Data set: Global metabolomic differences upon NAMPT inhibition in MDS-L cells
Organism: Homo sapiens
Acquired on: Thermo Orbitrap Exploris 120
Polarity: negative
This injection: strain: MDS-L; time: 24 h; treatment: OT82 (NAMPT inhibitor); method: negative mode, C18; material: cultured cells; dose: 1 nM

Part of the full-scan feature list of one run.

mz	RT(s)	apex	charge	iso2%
250.860	39	7.0e5	-	-
167.834	39	5.1e5	-	-
270.845	39	4.6e6	-	-
272.843	39	4.2e6	-	-
330.801	39	4.0e6	-	-
328.804	39	3.0e6	-	-
234.869	39	2.7e6	-	-
388.760	39	2.5e6	-	-
586.615	39	1.8e6	-	-
332.798	39	1.7e6	-	-
236.866	39	1.7e6	-	-
390.757	39	1.6e6	-	-
274.840	39	1.4e6	-	-
702.532	39	1.3e6	-	-
646.570	39	1.2e6	-	-
704.529	39	1.1e6	-	-
603.580	39	1.1e6	1	-
544.623	39	8.8e5	-	-
504.677	39	8.8e5	-	-
530.653	39	7.9e5	-	-
506.674	39	7.5e5	-	-
700.535	39	7.3e5	-	-
777.457	39	6.7e5	-	-
706.526	39	6.2e5	-	-
822.443	39	5.4e5	-	-
640.579	39	4.6e5	-	-
646.618	39	4.4e5	-	-
502.633	39	6.0e6	1	73
444.674	39	4.9e6	-	-
442.677	39	4.6e6	-	-
386.715	39	4.0e6	-	-
154.881	39	3.9e6	-	-
446.671	39	2.9e6	-	-
388.712	39	2.3e6	-	-
410.742	39	1.9e6	-	-
526.659	39	1.9e6	-	-
528.656	39	1.8e6	-	-
468.700	39	1.8e6	-	-
350.786	39	1.6e6	-	-
386.763	39	1.5e6	-	-
470.697	39	1.5e6	-	-
644.573	39	1.5e6	-	-
584.618	39	1.5e6	-	-
412.739	39	1.2e6	-	-
588.612	39	1.2e6	-	-
616.553	39	1.2e6	-	-
680.502	39	1.1e6	-	-
514.646	39	1.1e6	-	-
574.601	39	1.1e6	-	-
448.668	39	1.1e6	-	-
642.576	39	1.0e6	-	-
543.625	39	1.0e6	-	-
515.644	39	9.7e5	-	-
573.603	39	9.3e5	-	-
762.487	39	9.3e5	-	-
590.569	39	9.3e5	-	-
632.560	39	9.2e5	-	-
602.583	39	9.1e5	-	-
588.572	39	9.1e5	-	-
572.604	39	8.9e5	-	-
650.525	39	8.6e5	-	-
545.622	39	8.5e5	-	-
818.449	39	8.1e5	-	-
760.490	39	8.1e5	-	-
516.643	39	8.0e5	-	-
624.540	39	7.6e5	-	-
571.606	39	7.6e5	-	-
633.558	39	7.4e5	-	-
592.566	39	7.0e5	-	-
575.600	39	7.0e5	-	-
591.568	39	6.9e5	-	-
390.709	39	6.8e5	-	-
524.662	39	6.4e5	-	-
485.666	39	6.4e5	-	-
446.718	39	6.3e5	-	-
472.694	39	6.3e5	-	-
764.485	39	5.9e5	-	-
691.517	39	5.8e5	-	-
648.568	39	5.7e5	-	-
582.621	39	5.2e5	-	-
508.671	39	5.0e5	-	-
748.478	39	4.8e5	-	-
576.598	39	4.8e5	-	-
380.740	39	4.7e5	-	-
404.734	39	4.6e5	-	-
414.736	39	4.1e5	-	-
92.928	40	1.4e8	-	-
94.925	40	9.1e7	-	-
268.801	40	4.3e7	-	-
266.804	40	2.8e7	-	-
270.798	40	2.7e7	-	-
152.884	40	1.3e7	-	-
150.887	40	1.3e7	-	-
210.842	40	1.3e7	-	-
326.760	40	1.1e7	-	-
208.845	40	1.0e7	-	-
272.795	40	8.2e6	-	-
328.757	40	8.2e6	-	-
560.591	40	6.3e6	-	-
212.839	40	6.1e6	-	-
324.763	40	5.5e6	-	-
562.588	40	5.5e6	-	-
500.636	40	5.0e6	1	-
384.718	40	4.1e6	-	-
558.594	40	4.0e6	-	-
794.423	40	3.9e6	-	-
284.775	40	3.5e6	-	-
618.550	40	3.3e6	1	94
330.754	40	3.0e6	-	-
796.420	40	3.0e6	-	-
792.425	40	2.9e6	-	-
286.772	40	2.7e6	-	-
564.585	40	2.4e6	-	-
352.783	40	2.1e6	-	-
798.417	40	2.0e6	-	-
282.778	40	1.9e6	-	-
440.680	40	1.9e6	-	-
382.721	40	1.9e6	-	-
506.627	40	1.9e6	-	-
292.828	40	1.8e6	-	-
294.825	40	1.8e6	-	-
676.508	40	1.7e6	1	108
622.544	40	1.5e6	-	-
342.733	40	1.3e6	-	-
800.414	40	1.3e6	-	-
498.638	40	1.3e6	-	-
274.792	40	1.3e6	-	-
108.902	40	1.2e6	-	-
518.606	40	1.2e6	-	-
617.551	40	1.2e6	-	-
649.526	40	1.2e6	-	-
648.528	40	1.1e6	-	-
578.562	40	1.1e6	-	-
790.428	40	1.1e6	-	-
408.745	40	1.0e6	-	-
566.582	40	1.0e6	-	-
344.731	40	1.0e6	-	-
589.570	40	1.0e6	-	-
516.610	40	1.0e6	-	-
662.539	40	9.9e5	-	-
556.597	40	9.8e5	-	-
332.751	40	9.5e5	-	-
458.651	40	9.4e5	-	-
460.648	40	9.4e5	-	-
734.467	40	8.7e5	-	-
402.689	40	8.7e5	-	-
466.704	40	8.4e5	-	-
400.692	40	8.4e5	-	-
674.512	40	8.3e5	-	-
517.641	40	8.0e5	-	-
354.780	40	8.0e5	-	-
718.503	40	8.0e5	1	71
462.645	40	7.9e5	-	-
513.647	40	6.9e5	-	-
546.620	40	5.7e5	-	-
778.458	40	5.7e5	-	-
296.822	40	5.7e5	-	-
682.499	40	5.5e5	-	-
510.620	40	4.8e5	-	-
590.609	40	4.8e5	-	-
145.062	40	4.7e5	-	-
278.830	40	4.5e6	-	-
350.804	40	3.5e6	-	-
276.833	40	3.2e6	-	-
352.801	40	1.8e6	-	-
146.983	40	1.7e6	-	-
348.807	40	1.7e6	-	-
336.788	40	1.4e6	-	-
408.763	40	1.3e6	-	-
110.899	40	8.0e5	-	-
510.666	40	6.8e5	-	-
148.980	40	6.5e5	-	-
450.710	40	4.4e5	-	-
292.845	40	8.8e6	-	-
290.848	40	7.0e6	-	-
314.893	40	7.0e6	-	-
316.890	40	6.5e6	-	-
89.024	40	6.0e6	-	-
294.842	40	4.1e6	-	-
232.890	40	3.9e6	-	-
374.848	40	3.7e6	-	-
300.877	40	3.7e6	-	-
234.887	40	3.7e6	-	-
302.874	40	3.3e6	-	-
372.851	40	2.7e6	-	-
280.827	40	2.3e6	-	-
376.845	40	1.8e6	-	-
218.874	40	1.7e6	-	-
360.833	40	1.5e6	-	-
220.871	40	1.4e6	-	-
358.836	40	1.4e6	-	-
514.810	40	1.3e6	-	-
236.884	40	1.2e6	-	-
304.871	40	1.2e6	-	-
316.872	40	9.8e5	-	-
306.077	40	9.1e5	-	-
176.928	40	8.0e5	-	-
302.856	40	7.7e5	-	-
286.862	40	7.1e5	-	-
185.994	40	6.1e5	-	-
374.831	40	6.0e5	-	-
318.869	40	5.6e5	-	-
376.828	40	4.7e5	-	-
128.035	40	4.3e5	-	-
116.973	40	3.6e7	-	-
102.957	40	1.3e7	-	-
118.970	40	1.1e7	-	-
215.033	40	9.7e6	1	38
338.937	40	7.9e6	1	68
256.934	40	4.2e6	-	-
324.922	40	4.0e6	-	-
104.954	40	3.8e6	-	-
398.893	40	3.5e6	-	-
396.896	40	3.4e6	-	-
326.919	40	2.7e6	-	-
258.931	40	2.6e6	-	-
318.887	40	2.1e6	-	-
408.922	40	2.0e6	-	-
242.918	40	2.0e6	-	-
258.913	40	1.6e6	-	-
480.896	40	1.5e6	-	-
478.899	40	1.5e6	-	-
244.916	40	1.3e6	-	-
538.855	40	1.1e6	-	-
174.931	40	1.1e6	-	-
464.883	40	9.6e5	-	-
560.902	40	9.5e5	-	-
400.890	40	9.3e5	-	-
546.886	40	9.2e5	-	-
398.875	40	8.8e5	-	-
466.880	40	8.4e5	-	-
678.816	40	8.3e5	-	-
536.857	40	8.3e5	-	-
244.898	40	8.1e5	-	-
310.906	40	8.1e5	-	-
620.858	40	7.5e5	-	-
702.861	40	7.3e5	-	-
252.947	40	7.2e5	-	-
618.861	40	7.0e5	-	-
342.931	40	7.0e5	-	-
394.906	40	6.3e5	-	-
606.842	40	6.0e5	-	-
414.867	40	5.1e5	-	-
688.845	40	4.8e5	-	-
680.813	40	4.6e5	-	-
522.842	40	4.6e5	-	-
312.903	40	4.5e5	-	-
482.893	40	4.3e5	-	-
266.963	41	3.8e6	-	-
422.937	41	2.9e6	1	19
406.925	41	2.8e6	-	-
488.928	41	1.5e6	-	-
334.951	41	1.2e6	-	-
562.899	41	1.0e6	-	-
184.960	41	9.1e5	-	-
548.883	41	7.6e5	-	-
642.905	41	7.0e5	-	-
392.909	41	5.9e5	-	-
354.911	41	5.8e5	-	-
436.914	41	5.5e5	-	-
342.913	41	4.7e5	-	-
348.966	41	5.5e6	-	-
112.986	41	2.6e6	-	-
358.995	41	2.0e6	-	-
346.056	41	9.6e5	-	-
570.931	41	9.2e5	-	-
114.056	41	8.7e5	-	-
196.059	41	8.5e5	-	-
200.973	41	8.3e5	-	-
408.904	41	6.8e5	-	-
518.917	41	4.8e5	-	-
280.979	41	1.0e7	1	33
420.940	41	4.9e6	-	-
198.075	41	2.9e6	-	-
198.976	41	2.6e6	-	-
502.944	41	2.4e6	1	72
218.103	41	2.2e6	-	-
239.077	41	1.7e6	-	-
276.992	41	1.7e6	-	-
350.963	41	1.7e6	-	-
440.998	41	1.7e6	-	-
180.067	41	1.6e6	-	-
340.916	41	1.6e6	-	-
422.920	41	1.4e6	-	-
164.957	41	1.3e6	-	-
432.966	41	1.2e6	-	-
129.056	41	1.2e6	-	-
268.960	41	1.2e6	-	-
416.954	41	1.0e6	-	-
117.976	41	8.2e5	-	-
490.925	41	8.1e5	-	-
128.005	41	7.4e5	-	-
644.902	41	6.9e5	-	-
572.928	41	6.5e5	-	-
194.989	41	6.4e5	-	-
280.078	41	6.3e5	-	-
480.878	41	6.2e5	-	-
490.907	41	4.5e5	-	-
362.982	41	1.3e7	-	-
212.090	41	5.7e6	-	-
130.087	41	3.8e6	-	-
188.046	41	2.7e6	-	-
446.982	41	2.7e6	1	-
584.947	41	1.8e6	1	68
268.942	41	1.7e6	-	-
458.100	41	1.4e6	-	-
376.096	41	1.4e6	-	-
294.094	41	1.3e6	-	-
523.001	41	9.8e5	-	-
666.950	41	9.7e5	-	-
540.103	41	9.6e5	-	-
445.988	41	8.9e5	-	-
190.043	41	8.6e5	-	-
362.081	41	8.1e5	-	-
504.923	41	7.9e5	-	-
444.084	41	7.7e5	-	-
498.957	41	6.4e5	-	-
586.926	41	6.0e5	-	-
726.905	41	4.9e5	-	-
100.934	41	4.8e5	-	-
164.072	41	4.6e5	-	-
580.960	41	4.6e5	-	-
424.917	41	4.5e5	-	-
654.931	41	4.3e5	-	-
512.972	42	2.3e6	1	32
350.945	42	1.3e6	-	-
432.948	42	9.1e5	-	-
676.978	42	7.0e5	-	-
652.934	42	6.7e5	-	-
527.991	42	6.7e5	-	-
750.950	42	4.2e5	-	-
127.001	42	1.9e7	-	-
291.007	42	9.4e6	1	-
282.958	42	4.4e6	1	-
430.969	42	3.7e6	1	-
260.976	42	2.4e6	-	-
78.959	42	1.6e6	-	-
594.975	42	1.4e6	1	40
246.960	42	7.2e5	-	-
668.947	42	6.9e5	-	-
748.953	42	5.2e5	-	-
96.970	42	1.2e7	-	-
364.961	42	3.2e6	1	-
209.004	42	3.0e6	1	-
528.967	42	1.3e6	1	-
363.985	42	1.1e6	1	33
200.955	42	7.3e5	-	-
444.985	43	8.7e6	-	-
526.988	43	4.7e6	-	-
178.973	43	4.2e6	-	-
364.979	43	4.1e6	1	-
608.991	43	2.9e6	1	28
446.964	43	1.9e6	1	-
528.985	43	1.5e6	1	-
690.994	43	1.4e6	1	40
460.959	43	1.0e6	-	-
610.970	43	7.2e5	-	-
724.908	43	4.8e5	-	-
380.935	43	4.6e5	-	-
666.866	43	4.6e5	-	-
514.951	43	6.3e5	-	-
772.997	43	5.5e5	-	-
99.006	44	1.8e6	-	-
608.908	44	7.6e5	-	-
772.914	44	5.3e5	-	-
124.002	44	4.5e5	-	-
542.962	44	7.1e5	-	-
298.932	44	4.7e5	-	-
320.971	44	9.0e5	-	-
378.956	44	8.0e5	-	-
402.974	44	7.9e5	-	-
690.911	44	7.7e5	-	-
462.956	44	4.4e5	-	-
692.908	44	4.2e5	-	-
468.946	45	4.2e5	-	-
714.955	46	7.9e5	1	21
700.940	46	4.4e5	-	-
632.952	46	8.6e5	1	17
624.965	46	5.9e5	-	-
796.958	47	6.4e5	1	-
878.961	47	4.5e5	-	-
141.017	47	1.0e8	1	1
305.023	47	3.6e7	1	2
387.026	47	3.4e7	1	-
469.029	47	2.3e7	1	3
223.020	47	1.4e7	1	-
551.032	47	1.4e7	-	-
373.010	47	1.0e7	1	-
455.014	47	6.9e6	1	-
537.017	47	5.0e6	1	-
619.020	47	2.9e6	-	-
552.991	47	9.3e5	-	-
470.988	47	8.4e5	-	-
644.974	47	4.2e5	-	-
715.039	47	4.2e6	1	6
701.023	47	1.8e6	1	-
797.041	47	1.3e6	-	-
879.044	47	5.3e5	-	-
567.006	47	2.3e6	1	-
739.000	47	2.0e6	-	-
